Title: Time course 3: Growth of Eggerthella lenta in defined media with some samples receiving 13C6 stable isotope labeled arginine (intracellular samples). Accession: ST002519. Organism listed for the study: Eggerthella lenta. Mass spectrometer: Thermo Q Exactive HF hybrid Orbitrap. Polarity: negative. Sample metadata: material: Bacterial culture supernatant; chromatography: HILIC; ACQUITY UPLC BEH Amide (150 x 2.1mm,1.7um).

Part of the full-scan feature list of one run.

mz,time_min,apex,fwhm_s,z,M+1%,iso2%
137.0357,8.73,1.8e4,82,-,-,-
128.0100,8.73,8.4e3,10,-,-,-
189.0882,8.73,7.5e3,15,-,-,-
191.9285,8.73,7.3e3,5,-,-,-
211.9148,8.73,7.1e3,22,-,-,-
197.8900,8.74,2.4e4,90,-,-,-
272.8834,8.74,7.2e3,7,-,-,-
116.9529,8.75,2.0e4,11,-,-,-
410.8242,8.75,7.8e3,15,-,-,-
90.9887,8.76,2.8e4,7,-,-,-
115.8991,8.76,2.6e4,10,-,-,-
116.0588,8.76,1.1e4,5,-,-,-
112.9648,8.76,1.0e4,8,-,-,-
185.9160,8.76,7.5e3,33,-,-,-
400.8570,8.76,7.3e3,18,-,-,-
212.0189,8.78,1.6e4,29,-,-,-
146.9728,8.78,1.3e4,4,-,-,-
231.8666,8.78,8.8e3,18,-,-,-
110.0248,8.78,7.8e3,11,-,-,-
146.9347,8.79,2.8e4,6,-,-,-
212.0635,8.79,1.1e4,48,-,-,-
124.9550,8.79,1.0e4,21,-,-,-
100.9300,8.79,8.0e3,12,-,-,-
66.0098,8.79,7.7e3,8,-,-,-
128.8782,8.79,7.6e3,13,-,-,-
303.9140,8.79,7.2e3,18,-,-,-
115.9161,8.83,1.9e4,19,-,-,-
146.9590,8.83,1.3e4,12,-,-,-
199.8869,8.83,8.8e3,54,-,-,-
186.8882,8.83,7.8e3,38,-,-,-
236.9531,8.84,8.5e3,15,-,-,-
168.9865,8.84,7.7e3,11,-,-,-
105.0194,8.84,7.6e3,14,-,-,-
102.9569,8.85,5.6e4,99,-,-,-
115.9265,8.87,1.7e4,7,-,-,-
92.9288,8.87,7.6e3,8,-,-,-
530.8669,8.88,7.2e3,5,-,-,-
146.9329,8.89,3.1e4,10,-,-,-
116.9053,8.89,2.4e4,18,-,-,-
100.9152,8.89,2.0e4,18,-,-,-
147.0006,8.89,1.9e4,12,-,-,-
100.9356,8.89,1.7e4,15,-,-,-
116.9960,8.89,1.5e4,52,-,-,-
116.0123,8.89,1.1e4,42,-,-,-
103.9766,8.89,1.0e4,53,-,-,-
62.9854,8.89,9.8e3,16,-,-,-
207.9187,8.90,6.2e4,99,-,-,-
148.9702,8.90,3.0e4,88,-,-,-
148.0438,8.90,3.0e4,182,-,-,-
343.8938,8.90,2.0e4,41,-,-,-
293.1763,8.90,1.7e4,77,-,-,-
146.9728,8.90,1.4e4,6,-,-,-
112.9903,8.90,9.4e3,6,-,-,-
159.0664,8.90,8.7e3,14,-,-,-
101.9809,8.92,2.0e4,63,-,-,-
147.9630,8.92,1.9e4,58,-,-,-
167.9973,8.92,1.9e4,3,-,-,-
113.0083,8.93,1.9e4,12,-,-,-
212.1305,8.93,1.6e4,24,-,-,-
173.9689,8.93,8.4e3,11,-,-,-
182.9195,8.93,7.3e3,11,-,-,-
115.9255,8.94,2.0e4,19,-,-,-
212.0158,8.94,1.2e4,5,-,-,-
163.9135,8.94,7.2e3,7,-,-,-
100.9158,8.96,1.6e4,9,-,-,-
413.8819,8.96,8.8e3,22,-,-,-
92.0255,8.96,8.4e3,15,-,-,-
406.8470,8.96,8.2e3,8,-,-,-
256.9207,8.96,7.6e3,21,-,-,-
197.9633,8.97,7.2e4,74,-,-,-
128.0091,8.97,1.2e4,14,-,-,-
115.9163,8.99,1.8e4,15,-,-,-
144.9167,8.99,9.9e3,8,-,-,-
218.9636,8.99,7.7e3,4,-,-,-
189.0882,9.00,7.4e3,7,-,-,-
116.0717,9.02,6.8e4,4,-,-,-
190.9337,9.02,7.1e3,17,-,-,-
61.9797,9.03,2.0e4,10,-,-,-
112.9645,9.04,1.4e4,10,-,-,-
115.8981,9.06,4.1e4,11,-,-,-
116.9054,9.06,2.4e4,18,-,-,-
102.9379,9.06,7.5e3,18,-,-,-
112.9634,9.07,1.7e4,15,-,-,-
117.0214,9.07,1.2e4,6,-,-,-
92.9288,9.07,8.9e3,4,-,-,-
306.9195,9.08,1.0e4,61,-,-,-
144.8917,9.09,1.7e4,18,-,-,-
116.9962,9.09,1.2e4,18,-,-,-
186.1136,9.09,8.9e3,6,-,-,-
540.8220,9.09,8.1e3,30,-,-,-
207.8370,9.09,7.2e3,4,-,-,-
173.8855,9.09,7.2e3,15,-,-,-
340.8364,9.12,9.0e3,15,-,-,-
354.8290,9.12,8.5e3,13,-,-,-
325.8445,9.12,8.2e3,10,-,-,-
128.8782,9.12,8.1e3,21,-,-,-
100.9531,9.13,1.8e4,29,-,-,-
116.0373,9.13,1.1e4,18,-,-,-
214.0814,9.13,8.6e3,19,-,-,-
92.9290,9.14,8.2e3,6,-,-,-
464.8793,9.14,7.1e3,13,-,-,-
452.9235,9.16,7.3e3,39,-,-,-
115.9438,9.17,3.8e4,13,-,-,-
116.9518,9.17,2.4e4,13,-,-,-
144.9556,9.17,1.7e4,14,-,-,-
202.9066,9.17,1.2e4,55,-,-,-
116.0578,9.17,1.1e4,9,-,-,-
128.0614,9.17,1.0e4,24,-,-,-
173.9674,9.17,8.3e3,8,-,-,-
95.9762,9.17,8.3e3,13,-,-,-
110.0248,9.17,8.2e3,41,-,-,-
146.9719,9.18,1.9e4,10,-,-,-
100.9160,9.18,1.2e4,5,-,-,-
230.9013,9.18,9.6e3,13,-,-,-
213.0733,9.18,7.9e3,70,-,-,-
121.9440,9.20,3.2e4,92,-,-,-
191.9465,9.20,7.7e3,39,-,-,-
130.0590,9.20,7.6e3,10,-,-,-
115.9161,9.21,1.5e4,16,-,-,-
138.8602,9.21,7.2e3,15,-,-,-
117.9191,9.22,6.5e4,40,-,-,-
115.9226,9.22,3.9e4,5,-,-,-
128.0628,9.22,1.0e4,28,-,-,-
342.8740,9.22,8.9e3,34,-,-,-
199.9118,9.22,8.0e3,5,-,-,-
116.0134,9.22,7.3e3,5,-,-,-
91.0193,9.23,4.9e4,8,-,-,-
171.9106,9.26,1.5e4,30,-,-,-
403.8788,9.26,1.0e4,7,-,-,-
401.9261,9.26,7.2e3,24,-,-,-
90.9877,9.27,5.1e4,19,-,-,-
109.0295,9.27,2.8e4,132,-,-,-
115.8978,9.29,3.6e4,20,-,-,-
146.9335,9.29,3.0e4,20,-,-,-
61.9793,9.29,2.8e4,20,-,-,-
116.9054,9.29,2.3e4,27,-,-,-
112.9636,9.29,1.9e4,29,-,-,-
116.0123,9.30,1.0e4,32,-,-,-
390.9019,9.30,7.3e3,18,-,-,-
90.9870,9.34,2.9e4,3,-,-,-
115.8994,9.34,1.4e4,6,-,-,-
290.8539,9.34,7.2e3,7,-,-,-
388.8755,9.34,7.1e3,9,-,-,-
116.0717,9.35,7.4e4,16,1,8,-
159.0663,9.35,7.9e3,39,-,-,-
140.9862,9.38,2.4e4,23,-,-,-
281.8724,9.38,1.7e4,26,-,-,-
115.9267,9.38,1.6e4,4,-,-,-
146.9725,9.38,1.3e4,12,-,-,-
117.0215,9.38,1.1e4,5,-,-,-
242.9001,9.38,1.0e4,27,-,-,-
162.9138,9.38,7.9e3,22,-,-,-
264.8821,9.39,3.6e4,25,-,-,-
316.8537,9.39,1.8e4,13,-,-,-
349.8591,9.39,7.6e3,21,-,-,-
196.8947,9.40,6.5e4,25,-,-,-
146.9232,9.40,3.1e4,19,-,-,-
301.9064,9.40,1.1e4,21,-,-,-
78.9591,9.41,5.0e4,39,-,-,-
216.9285,9.41,3.9e4,19,-,-,-
254.9266,9.41,3.2e4,29,-,-,-
237.8978,9.41,1.3e4,19,-,-,-
310.8877,9.41,1.2e4,22,-,-,-
304.8752,9.41,1.0e4,14,-,-,-
254.8532,9.41,1.0e4,25,-,-,-
159.9653,9.41,7.5e3,22,-,-,-
211.8856,9.41,7.4e3,26,-,-,-
115.0149,9.41,7.4e3,7,-,-,-
181.9473,9.43,6.8e4,22,-,-,-
332.8696,9.43,2.6e4,28,-,-,-
322.9142,9.43,1.6e4,31,-,-,-
96.0092,9.43,8.5e3,113,-,-,-
179.1246,9.44,1.1e4,6,-,-,-
116.0124,9.44,1.1e4,23,-,-,-
305.8853,9.44,9.7e3,12,-,-,-
173.1045,9.45,1.4e4,6,-,-,-
146.9728,9.45,1.2e4,16,-,-,-
128.0092,9.45,1.1e4,20,-,-,-
186.8657,9.45,8.0e3,15,-,-,-
232.9445,9.47,5.1e4,25,-,-,-
154.9283,9.47,2.4e4,22,-,-,-
249.9349,9.47,1.4e4,26,-,-,-
271.9169,9.47,9.8e3,19,-,-,-
314.9058,9.47,8.0e3,18,-,-,-
194.9465,9.48,2.5e4,18,-,-,-
236.8876,9.48,1.6e4,29,-,-,-
336.8882,9.48,1.0e4,14,-,-,-
294.8715,9.48,8.6e3,16,-,-,-
238.9129,9.48,8.3e3,17,-,-,-
284.9160,9.49,2.0e4,19,-,-,-
352.9038,9.49,9.2e3,15,-,-,-
115.9160,9.50,1.4e4,22,-,-,-
176.9361,9.50,1.1e4,19,-,-,-
158.0459,9.50,9.4e3,51,-,-,-
156.9253,9.50,8.7e3,29,-,-,-
115.9238,9.52,3.4e4,3,-,-,-
112.9888,9.52,1.4e4,4,-,-,-
196.9029,9.52,7.8e3,14,-,-,-
61.9797,9.53,2.2e4,10,-,-,-
300.9322,9.54,1.0e4,27,-,-,-
